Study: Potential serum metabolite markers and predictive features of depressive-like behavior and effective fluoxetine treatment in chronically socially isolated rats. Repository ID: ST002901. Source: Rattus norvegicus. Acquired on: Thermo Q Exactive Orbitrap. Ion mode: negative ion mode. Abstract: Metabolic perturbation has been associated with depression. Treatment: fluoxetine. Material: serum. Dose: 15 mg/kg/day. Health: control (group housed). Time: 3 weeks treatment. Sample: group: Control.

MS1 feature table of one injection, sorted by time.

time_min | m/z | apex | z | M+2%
16.35 | 233.9307 | 2.0e4 | - | -
16.41 | 75.0089 | 4.2e5 | - | -
16.41 | 129.0570 | 3.0e5 | - | -
16.41 | 201.0387 | 2.5e5 | 1 | -
16.41 | 121.0308 | 1.3e5 | - | -
16.41 | 189.9323 | 4.0e4 | - | -
16.41 | 138.0320 | 3.1e4 | - | -
16.41 | 80.9752 | 2.5e4 | - | -
16.41 | 100.0050 | 2.4e4 | - | -
16.41 | 204.0485 | 1.7e4 | - | -
16.41 | 123.0100 | 1.3e4 | - | -
16.41 | 127.0044 | 1.2e4 | - | -
16.46 | 103.0413 | 5.5e5 | - | -
16.46 | 173.0956 | 2.0e5 | - | -
16.46 | 131.0889 | 1.6e5 | - | -
16.46 | 131.0878 | 1.3e5 | - | -
16.46 | 114.0573 | 1.2e5 | - | -
16.46 | 437.2478 | 1.0e5 | - | -
16.46 | 173.1175 | 9.6e4 | - | -
16.46 | 131.0773 | 7.2e4 | - | -
16.46 | 285.1179 | 5.4e4 | - | -
16.46 | 383.1926 | 4.8e4 | - | -
16.46 | 557.3040 | 4.7e4 | - | -
16.46 | 182.1159 | 4.2e4 | - | -
16.46 | 173.0832 | 4.0e4 | - | -
16.46 | 251.1001 | 3.9e4 | - | -
16.46 | 236.1001 | 3.4e4 | - | -
16.46 | 128.0462 | 3.3e4 | - | -
16.46 | 141.0204 | 2.5e4 | - | -
16.46 | 194.0828 | 2.4e4 | - | -
16.46 | 309.0791 | 2.1e4 | - | -
16.46 | 124.0416 | 2.0e4 | - | -
16.46 | 171.1034 | 1.8e4 | - | -
16.46 | 77.0157 | 1.7e4 | - | -
16.46 | 136.0415 | 1.7e4 | - | -
16.46 | 157.0516 | 1.7e4 | - | -
16.46 | 185.1188 | 1.5e4 | - | -
16.46 | 631.8052 | 1.4e4 | - | -
16.46 | 181.0727 | 1.3e4 | - | -
16.46 | 166.0519 | 1.2e4 | - | -
16.46 | 245.0525 | 1.2e4 | - | -
16.46 | 118.0605 | 1.0e4 | - | -
16.52 | 173.0974 | 5.2e5 | - | -
16.52 | 521.3270 | 5.2e5 | 1 | -
16.52 | 173.1130 | 3.6e5 | - | -
16.52 | 173.1114 | 3.0e5 | - | -
16.52 | 263.1359 | 2.8e5 | - | -
16.52 | 369.1978 | 2.2e5 | 1 | -
16.52 | 357.2242 | 2.1e5 | - | -
16.52 | 319.0344 | 1.8e5 | 1 | -
16.52 | 173.1153 | 1.7e5 | - | -
16.52 | 132.0808 | 1.7e5 | - | -
16.52 | 695.4395 | 1.7e5 | - | -
16.52 | 273.0291 | 1.6e5 | - | -
16.52 | 182.1100 | 1.6e5 | - | -
16.52 | 577.3413 | 1.3e5 | - | -
16.52 | 173.0933 | 1.3e5 | - | -
16.52 | 403.2297 | 1.0e5 | - | -
16.52 | 71.0139 | 9.2e4 | - | -
16.52 | 209.0815 | 8.9e4 | - | -
16.52 | 447.1403 | 8.5e4 | - | -
16.52 | 173.0437 | 7.6e4 | - | -
16.52 | 229.1183 | 6.8e4 | - | -
16.52 | 531.3353 | 6.4e4 | - | -
16.52 | 165.0898 | 6.1e4 | - | -
16.52 | 303.0621 | 2.6e4 | - | -
16.52 | 148.9921 | 2.6e4 | - | -
16.52 | 287.0971 | 2.4e4 | - | -
16.52 | 180.0604 | 2.1e4 | - | -
16.52 | 149.0253 | 2.1e4 | - | -
16.52 | 635.3220 | 2.0e4 | - | -
16.52 | 303.2326 | 1.8e4 | - | -
16.52 | 121.0420 | 1.7e4 | - | -
16.52 | 146.0258 | 1.5e4 | - | -
16.52 | 169.0876 | 1.5e4 | - | -
16.52 | 242.0893 | 1.4e4 | - | -
16.52 | 162.0204 | 1.3e4 | - | -
16.52 | 385.1893 | 1.3e4 | - | -
16.52 | 116.0447 | 1.3e4 | - | -
16.57 | 202.1203 | 3.7e5 | - | -
16.57 | 269.0877 | 1.1e5 | - | -
16.57 | 516.3007 | 7.0e4 | - | -
16.57 | 89.0026 | 6.5e4 | - | -
16.57 | 89.0157 | 4.3e4 | - | -
16.57 | 362.8753 | 1.4e4 | - | -
16.57 | 139.0048 | 1.3e4 | - | -
16.57 | 166.0447 | 1.2e4 | - | -
16.57 | 158.0160 | 1.1e4 | - | -
16.62 | 189.1251 | 3.8e5 | - | -
16.62 | 169.0760 | 6.2e4 | - | -
16.62 | 280.0912 | 5.6e4 | - | -
16.62 | 89.0343 | 4.9e4 | - | -
16.62 | 151.0522 | 4.2e4 | - | -
16.62 | 314.0082 | 3.6e4 | - | -
16.62 | 161.0230 | 1.6e4 | - | -
16.62 | 88.0412 | 1.2e4 | - | -
16.68 | 236.0654 | 1.4e5 | - | -
16.68 | 253.0556 | 8.6e4 | - | -
16.68 | 568.3622 | 8.0e3 | - | -
16.74 | 89.0222 | 2.6e5 | - | -
